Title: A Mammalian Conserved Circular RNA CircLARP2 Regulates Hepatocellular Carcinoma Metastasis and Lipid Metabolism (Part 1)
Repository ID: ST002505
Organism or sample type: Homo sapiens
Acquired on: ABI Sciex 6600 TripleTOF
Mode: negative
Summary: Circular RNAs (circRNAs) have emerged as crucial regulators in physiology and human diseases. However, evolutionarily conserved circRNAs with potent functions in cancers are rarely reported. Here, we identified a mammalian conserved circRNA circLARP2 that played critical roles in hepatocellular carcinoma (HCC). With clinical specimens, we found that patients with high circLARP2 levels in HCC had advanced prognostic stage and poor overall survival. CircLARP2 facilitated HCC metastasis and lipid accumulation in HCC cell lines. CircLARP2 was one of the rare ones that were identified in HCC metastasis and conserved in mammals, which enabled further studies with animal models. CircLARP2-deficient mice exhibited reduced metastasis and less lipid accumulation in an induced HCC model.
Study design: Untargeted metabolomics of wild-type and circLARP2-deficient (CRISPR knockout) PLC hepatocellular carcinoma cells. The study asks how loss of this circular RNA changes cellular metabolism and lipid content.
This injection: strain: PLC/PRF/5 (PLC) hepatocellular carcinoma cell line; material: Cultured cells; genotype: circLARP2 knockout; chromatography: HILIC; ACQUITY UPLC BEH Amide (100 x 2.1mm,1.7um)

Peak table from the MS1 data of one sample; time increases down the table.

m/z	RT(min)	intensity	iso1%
758.499	3.32	2.4e3	40
845.522	3.32	2.0e3	49
848.541	3.33	2.8e3	51
372.192	3.33	2.1e3	-
832.512	3.33	1.7e3	-
919.508	3.33	1.5e3	57
263.053	3.33	1.2e3	-
172.063	3.34	3.7e3	13
387.214	3.34	3.2e3	-
786.531	3.34	3.1e3	50
190.036	3.34	2.5e3	-
374.173	3.34	2.1e3	20
831.501	3.34	1.9e3	-
312.093	3.34	1.4e3	-
312.088	3.35	1.7e3	-
821.521	3.35	1.2e3	45
229.028	3.37	3.5e3	-
164.071	3.37	1.7e3	-
342.239	3.37	1.6e3	-
188.091	3.37	1.3e3	-
807.506	3.38	5.6e3	49
158.117	3.38	1.8e3	-
805.489	3.38	1.7e3	79
195.040	3.38	1.5e3	-
228.106	3.38	1.3e3	-
806.504	3.38	1.3e3	-
732.482	3.39	2.9e3	44
761.516	3.39	2.1e3	30
186.113	3.39	1.6e3	-
183.023	3.40	6.5e3	11
144.869	3.40	4.8e3	-
126.001	3.40	2.8e3	-
148.863	3.40	1.8e3	-
425.135	3.40	1.0e3	-
272.139	3.43	2.3e3	-
409.984	3.43	1.2e3	32
354.989	3.43	1.1e3	-
462.990	3.43	1.0e3	-
350.117	3.44	4.3e3	-
413.273	3.44	1.0e3	-
268.798	3.44	1.0e3	-
371.044	3.45	4.2e3	-
579.386	3.45	1.0e3	-
293.069	3.47	3.8e3	14
543.137	3.47	1.3e3	-
248.974	3.47	1.1e3	-
201.101	3.48	2.8e3	-
483.318	3.48	2.6e3	-
304.057	3.48	2.1e3	-
298.071	3.48	1.7e3	-
74.024	3.48	1.7e3	-
495.230	3.48	1.2e3	-
359.183	3.48	1.0e3	-
283.067	3.49	8.2e3	15
413.108	3.49	5.9e3	24
192.066	3.49	4.8e3	14
255.086	3.49	1.4e3	-
229.025	3.49	1.2e3	-
301.982	3.49	1.1e3	-
375.129	3.50	8.3e3	-
413.100	3.50	6.6e3	24
305.046	3.50	3.9e3	-
139.050	3.50	3.4e3	-
195.041	3.50	2.1e3	-
229.029	3.50	1.7e3	-
376.125	3.50	1.7e3	23
515.992	3.50	1.1e3	-
176.041	3.51	1.9e3	-
266.240	3.51	1.8e3	-
360.159	3.52	3.1e3	-
295.075	3.52	2.4e3	-
188.091	3.52	1.5e3	-
358.098	3.52	1.4e3	-
354.985	3.52	1.3e3	-
136.893	3.53	2.5e3	19
335.114	3.53	1.2e3	-
312.095	3.54	3.0e3	-
304.103	3.54	2.4e3	-
327.135	3.54	1.5e3	-
218.093	3.54	1.3e3	-
197.964	3.54	1.2e3	-
183.076	3.55	4.2e3	7
217.063	3.55	3.4e3	-
461.206	3.55	1.3e3	35
337.102	3.57	2.2e3	-
172.061	3.57	1.1e3	-
371.046	3.58	4.4e3	-
514.281	3.58	2.0e3	-
292.073	3.58	1.2e3	-
135.032	3.59	5.9e3	-
243.170	3.59	2.3e3	-
543.137	3.59	2.1e3	-
358.184	3.59	1.8e3	-
574.328	3.59	1.3e3	-
512.275	3.59	1.2e3	-
370.049	3.59	1.2e3	-
172.098	3.60	6.9e3	-
350.117	3.60	2.6e3	-
303.979	3.60	2.0e3	-
560.283	3.60	1.8e3	-
261.093	3.60	1.5e3	-
301.978	3.60	1.4e3	-
344.111	3.61	7.9e3	-
305.050	3.61	4.5e3	-
432.244	3.61	3.0e3	-
130.086	3.61	2.9e3	-
352.129	3.61	2.6e3	-
173.103	3.61	2.0e3	-
391.117	3.61	1.6e3	-
326.109	3.61	1.0e3	-
336.102	3.62	6.5e3	-
344.164	3.63	1.7e3	-
356.985	3.64	2.0e3	-
456.121	3.65	3.2e3	-
406.223	3.65	1.4e3	-
199.071	3.65	1.3e3	-
425.159	3.65	1.2e3	-
647.167	3.65	1.1e3	-
348.190	3.67	2.3e3	-
285.023	3.67	1.7e3	-
355.122	3.67	1.6e3	-
390.169	3.67	1.6e3	28
183.058	3.67	1.3e3	-
499.313	3.67	1.2e3	-
359.077	3.68	8.3e3	20
447.073	3.68	4.3e3	34
561.134	3.68	3.2e3	31
1143.650	3.68	2.4e3	55
134.036	3.68	2.3e3	-
475.067	3.68	1.6e3	-
315.085	3.68	1.6e3	-
140.977	3.68	1.5e3	-
560.140	3.68	1.5e3	-
378.134	3.68	1.4e3	-
423.026	3.68	1.4e3	-
367.084	3.68	1.2e3	-
659.347	3.68	1.2e3	-
597.295	3.68	1.1e3	-
464.987	3.68	1.1e3	-
180.489	3.68	1.0e3	-
328.222	3.69	5.4e3	23
193.978	3.69	2.2e3	-
462.989	3.69	2.1e3	-
697.359	3.69	1.9e3	55
197.972	3.69	1.6e3	-
142.972	3.69	1.4e3	-
399.258	3.69	1.3e3	-
357.982	3.69	1.2e3	-
358.197	3.69	1.2e3	-
460.991	3.69	1.1e3	-
542.321	3.70	2.1e3	42
148.861	3.70	1.7e3	-
330.482	3.70	1.5e3	-
382.488	3.70	1.4e3	-
378.140	3.70	1.0e3	-
296.101	3.71	2.3e3	27
355.987	3.71	1.8e3	-
249.087	3.71	1.6e3	-
329.484	3.71	1.6e3	-
248.977	3.71	1.2e3	-
328.484	3.71	1.2e3	-
144.044	3.71	1.2e3	-
449.203	3.72	3.0e3	-
408.989	3.72	1.1e3	39
381.491	3.72	1.1e3	-
410.981	3.72	1.1e3	-
436.490	3.72	1.0e3	-
464.982	3.72	1.0e3	-
195.974	3.74	2.6e3	-
142.049	3.74	2.4e3	-
354.986	3.74	2.1e3	-
301.984	3.74	2.1e3	-
148.043	3.74	1.9e3	-
409.989	3.74	1.8e3	-
314.104	3.74	1.7e3	-
527.248	3.74	1.4e3	-
407.992	3.74	1.3e3	-
489.492	3.74	1.1e3	-
517.986	3.74	1.1e3	-
275.102	3.75	5.4e3	-
301.978	3.75	1.5e3	-
176.038	3.75	1.2e3	-
229.155	3.76	3.7e3	-
293.112	3.76	2.2e3	-
162.024	3.76	1.5e3	-
208.095	3.77	7.4e3	-
278.083	3.77	3.5e3	-
431.194	3.77	2.8e3	-
364.188	3.77	2.6e3	-
251.303	3.77	2.3e3	-
192.031	3.77	2.1e3	-
146.046	3.77	2.0e3	-
412.118	3.77	1.4e3	-
631.313	3.77	1.4e3	-
778.453	3.77	1.1e3	-
329.116	3.77	1.1e3	-
385.246	3.79	5.9e3	-
234.080	3.79	5.6e3	-
273.146	3.79	5.4e3	20
265.116	3.79	4.5e3	-
